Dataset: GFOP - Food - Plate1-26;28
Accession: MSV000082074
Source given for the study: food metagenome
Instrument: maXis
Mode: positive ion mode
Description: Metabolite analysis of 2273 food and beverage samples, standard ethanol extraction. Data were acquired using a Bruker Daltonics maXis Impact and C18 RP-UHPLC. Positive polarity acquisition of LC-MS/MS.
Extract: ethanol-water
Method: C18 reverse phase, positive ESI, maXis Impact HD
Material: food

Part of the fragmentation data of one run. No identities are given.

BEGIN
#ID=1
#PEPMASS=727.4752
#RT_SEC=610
peak,mass,Height
1,727.475,999
2,184.074,49
3,704.972,45
4,704.469,42
5,87.047,21
6,705.495,19
END

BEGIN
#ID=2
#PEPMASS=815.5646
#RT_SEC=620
peak,mass,Height
1,815.565,999
2,184.074,109
3,337.106,33
4,146.982,30
5,447.291,22
6,389.250,19
7,679.464,17
8,563.375,15
9,812.624,13
10,795.556,13
11,313.202,12
12,505.344,12
13,752.522,11
14,813.631,11
15,629.559,11
16,628.546,11
17,175.136,10
18,185.075,10
19,215.150,9
20,813.505,9
END

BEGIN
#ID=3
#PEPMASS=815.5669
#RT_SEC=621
peak,mass,Height
1,815.565,999
2,184.074,119
3,621.421,24
4,563.381,19
5,146.985,17
6,505.332,17
7,812.618,11
8,186.129,11
9,337.107,10
10,752.531,10
11,185.080,10
12,753.541,10
13,629.541,9
14,627.535,8
15,177.120,8
16,679.469,8
17,813.437,8
18,389.252,8
19,795.536,8
20,737.489,7
END

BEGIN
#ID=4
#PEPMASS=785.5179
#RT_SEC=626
peak,mass,Height
1,184.074,999
2,785.518,116
3,185.077,37
END

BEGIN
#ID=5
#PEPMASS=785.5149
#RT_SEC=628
peak,mass,Height
1,184.075,999
2,785.518,200
3,185.078,41
END

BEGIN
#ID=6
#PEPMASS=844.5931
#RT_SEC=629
peak,mass,Height
1,844.587,999
2,186.125,30
3,621.416,30
END

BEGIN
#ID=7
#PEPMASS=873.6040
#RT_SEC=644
peak,mass,Height
1,873.606,999
2,447.300,41
3,737.506,32
4,597.489,30
5,679.462,28
6,389.256,23
7,175.135,22
8,186.127,19
9,157.106,19
10,853.582,18
11,503.327,17
12,843.558,16
13,506.347,16
14,622.428,15
15,505.338,15
END

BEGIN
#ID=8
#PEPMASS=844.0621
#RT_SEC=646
peak,mass,Height
1,844.060,999
2,591.376,30
3,649.414,30
4,707.467,28
5,533.336,26
6,87.047,26
7,200.122,19
8,841.585,17
9,475.282,16
10,820.564,13
11,821.047,13
12,157.128,12
13,765.490,12
14,823.536,11
END

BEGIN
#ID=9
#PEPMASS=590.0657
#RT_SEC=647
peak,mass,Height
1,590.067,999
2,587.558,149
END

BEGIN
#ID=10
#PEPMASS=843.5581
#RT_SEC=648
peak,mass,Height
1,843.560,999
2,475.294,24
3,820.555,23
4,821.061,23
5,765.499,20
6,533.333,20
7,707.470,20
8,591.359,18
9,650.413,17
10,87.046,16
11,841.580,15
12,821.547,15
13,157.124,14
14,417.251,13
15,359.206,13
16,99.083,10
17,200.123,10
18,823.535,10
19,229.141,9
END

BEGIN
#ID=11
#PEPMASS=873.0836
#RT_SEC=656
peak,mass,Height
1,873.083,999
2,417.248,39
3,591.377,38
4,200.122,32
5,765.498,32
6,849.568,28
7,870.616,28
8,649.417,23
9,597.496,23
10,599.503,20
11,870.112,20
12,533.336,19
13,823.547,18
14,157.125,17
15,871.095,15
16,339.159,15
17,650.418,14
END

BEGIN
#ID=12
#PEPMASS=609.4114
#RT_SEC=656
peak,mass,Height
1,609.415,999
2,607.531,80
3,280.273,79
4,308.297,69
5,310.312,66
END

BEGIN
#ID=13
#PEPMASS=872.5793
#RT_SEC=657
peak,mass,Height
1,872.580,999
2,707.463,29
3,475.293,29
4,533.332,27
5,591.374,25
6,765.495,21
7,649.415,21
8,200.123,20
9,417.253,17
10,823.548,17
11,597.491,16
12,99.081,16
13,229.148,14
14,115.077,14
15,650.421,14
16,870.089,14
17,849.584,13
18,824.542,12
19,157.122,12
20,870.599,11
21,850.099,10
END

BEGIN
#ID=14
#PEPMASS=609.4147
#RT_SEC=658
peak,mass,Height
1,609.416,999
2,607.528,81
3,310.313,53
4,607.330,32
5,607.406,31
END

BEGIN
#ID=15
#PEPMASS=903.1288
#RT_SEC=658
peak,mass,Height
1,903.129,999
2,901.624,97
3,447.294,39
4,175.133,32
5,117.092,28
6,872.567,23
7,899.721,22
8,389.254,21
9,621.430,20
10,737.520,18
11,738.514,17
12,679.459,17
13,873.088,16
14,900.700,15
END

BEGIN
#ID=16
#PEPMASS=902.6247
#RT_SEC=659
peak,mass,Height
1,902.628,999
2,157.124,35
3,117.091,26
4,899.702,25
5,563.374,24
6,737.504,24
7,679.464,22
8,873.070,22
9,331.218,21
10,900.722,20
11,175.133,20
12,621.425,19
13,157.106,17
14,505.335,16
15,389.260,15
16,115.076,15
17,186.125,13
END

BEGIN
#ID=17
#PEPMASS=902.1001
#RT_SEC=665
peak,mass,Height
1,902.104,999
2,899.625,43
3,899.710,39
4,591.378,33
5,157.122,32
6,475.291,31
7,765.516,30
8,899.121,28
9,533.335,27
10,87.046,26
11,117.090,26
12,115.074,24
13,650.421,22
14,707.464,19
15,823.533,18
16,766.513,18
END

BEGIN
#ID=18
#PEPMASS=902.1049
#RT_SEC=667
peak,mass,Height
1,902.102,999
2,533.334,34
3,417.251,29
4,707.457,25
5,475.291,25
6,823.545,21
7,899.635,20
8,87.045,20
9,878.588,18
10,649.411,17
11,200.120,16
12,157.123,16
13,117.091,15
14,765.507,14
15,879.106,13
16,591.373,13
17,650.420,12
18,708.464,12
19,115.078,11
20,899.126,11
21,258.165,11
22,592.378,11
23,899.701,10
24,261.173,10
25,881.594,9
26,900.102,9
27,229.145,9
END

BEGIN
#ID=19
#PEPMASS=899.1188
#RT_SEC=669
peak,mass,Height
1,707.471,999
2,591.377,965
3,200.121,812
4,475.289,699
5,899.130,640
6,823.547,531
7,649.423,517
8,417.249,501
9,592.378,486
10,229.143,468
11,879.603,460
12,879.106,441
13,765.504,430
14,157.124,419
15,881.579,393
16,87.044,389
17,99.081,389
18,650.419,363
19,878.602,363
20,882.596,355
21,533.328,326
22,175.134,296
END

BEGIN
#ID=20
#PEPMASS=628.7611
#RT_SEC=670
peak,mass,Height
1,628.762,999
2,625.308,52
3,625.402,46
4,621.424,32
5,409.270,24
END

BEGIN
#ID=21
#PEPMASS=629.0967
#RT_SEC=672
peak,mass,Height
1,629.097,999
2,628.765,877
3,629.431,536
4,628.424,65
5,629.559,57
6,628.091,57
7,628.977,16
END

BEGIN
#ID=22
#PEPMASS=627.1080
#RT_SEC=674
peak,mass,Height
1,624.038,999
2,624.387,206
3,625.038,130
4,623.036,129
5,621.433,125
6,625.316,110
7,625.401,107
8,505.330,95
9,447.300,93
10,542.020,91
11,467.317,87
12,563.375,87
13,409.270,83
14,380.252,81
15,623.377,68
END

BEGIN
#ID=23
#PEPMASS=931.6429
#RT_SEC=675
peak,mass,Height
1,931.641,999
2,505.346,33
3,621.419,23
4,649.423,22
5,563.380,21
6,200.121,20
7,447.300,20
8,186.125,20
9,707.451,18
10,117.093,17
11,591.380,16
12,823.544,16
13,679.468,15
END

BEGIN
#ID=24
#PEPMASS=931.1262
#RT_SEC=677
peak,mass,Height
1,931.127,999
2,649.424,37
3,475.296,37
4,533.336,30
5,823.535,28
6,928.161,26
7,928.645,23
8,707.468,20
9,881.586,18
10,99.081,17
11,591.361,16
12,621.419,16
13,157.119,16
14,87.044,15
15,765.497,15
16,200.119,15
17,737.495,14
18,929.134,14
END

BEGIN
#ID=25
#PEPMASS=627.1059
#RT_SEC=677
peak,mass,Height
1,624.038,999
2,624.384,280
3,625.036,188
4,625.309,165
5,625.391,149
6,623.382,132
7,623.031,103
8,613.088,97
9,475.298,94
END

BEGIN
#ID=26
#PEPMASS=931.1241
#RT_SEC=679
peak,mass,Height
1,931.125,999
2,765.506,28
3,533.334,24
4,928.656,23
5,475.291,22
6,649.418,21
7,707.450,21
8,417.248,20
9,823.552,20
10,928.141,16
11,200.120,15
12,908.107,14
13,881.598,13
14,766.504,13
15,650.424,12
16,708.455,12
17,175.135,12
18,929.171,11
END

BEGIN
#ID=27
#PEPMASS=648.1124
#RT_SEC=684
peak,mass,Height
1,648.110,999
2,632.420,29
3,409.270,26
END

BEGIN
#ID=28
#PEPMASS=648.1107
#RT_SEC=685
peak,mass,Height
1,648.110,999
2,117.090,30
3,389.247,21
END

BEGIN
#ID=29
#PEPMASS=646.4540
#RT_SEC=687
peak,mass,Height
1,438.293,999
2,175.133,843
3,157.104,762
4,389.253,718
5,447.293,696
6,563.386,696
7,505.334,681
8,157.123,614
END

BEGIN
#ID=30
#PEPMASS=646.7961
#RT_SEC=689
peak,mass,Height
1,632.105,999
2,409.264,806
3,389.255,709
4,633.088,677
5,380.255,664
6,632.421,632
7,447.293,599
8,157.103,522
9,632.760,509
END

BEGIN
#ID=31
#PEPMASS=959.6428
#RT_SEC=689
peak,mass,Height
1,959.645,999
2,475.289,28
3,99.080,26
4,229.143,25
5,591.383,23
6,533.344,22
7,649.408,20
8,957.674,20
9,157.122,20
10,417.252,20
END

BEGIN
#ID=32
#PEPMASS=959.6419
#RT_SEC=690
peak,mass,Height
1,959.644,999
2,591.374,31
3,881.591,28
4,957.172,23
5,200.121,23
6,117.094,20
7,533.341,20
8,708.470,20
9,707.467,19
10,899.719,18
11,823.552,17
12,87.047,17
13,900.727,16
14,447.297,16
END

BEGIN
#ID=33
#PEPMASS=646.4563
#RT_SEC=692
peak,mass,Height
1,447.285,999
2,351.228,961
3,525.355,858
4,438.284,811
5,423.265,801
6,409.271,716
END

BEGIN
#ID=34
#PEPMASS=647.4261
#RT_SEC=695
peak,mass,Height
1,647.761,999
2,647.429,966
END

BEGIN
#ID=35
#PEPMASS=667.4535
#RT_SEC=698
peak,mass,Height
1,667.457,999
2,652.115,51
3,651.440,47
4,648.457,43
5,651.770,40
END

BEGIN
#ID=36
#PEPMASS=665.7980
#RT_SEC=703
peak,mass,Height
1,651.439,999
2,651.772,735
3,652.112,585
4,467.323,442
5,136.067,335
6,481.310,307
7,389.253,293
8,59.053,289
9,475.289,289
END

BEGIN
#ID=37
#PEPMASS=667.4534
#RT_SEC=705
peak,mass,Height
1,667.457,999
2,651.441,36
3,651.776,26
4,632.086,13
5,447.295,12
6,389.253,12
7,365.232,11
8,621.427,11
9,380.250,10
10,467.303,10
11,475.289,10
12,394.248,10
13,652.443,9
14,175.134,9
15,506.315,9
16,597.890,9
END

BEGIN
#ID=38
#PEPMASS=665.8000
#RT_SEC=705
peak,mass,Height
1,651.772,999
2,651.438,845
3,409.272,696
4,525.355,569
5,652.107,569
6,423.271,531
7,438.794,494
8,621.429,473
9,423.766,425
END

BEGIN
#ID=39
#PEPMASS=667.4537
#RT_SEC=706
peak,mass,Height
1,667.457,999
2,651.439,19
3,351.228,16
4,652.428,13
5,475.282,13
6,380.241,12
7,409.270,12
8,563.383,10
9,371.251,10
10,496.332,10
11,621.427,10
12,591.371,9
13,574.890,9
14,467.810,9
END

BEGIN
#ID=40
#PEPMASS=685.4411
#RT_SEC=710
peak,mass,Height
1,685.441,999
2,667.465,7
END
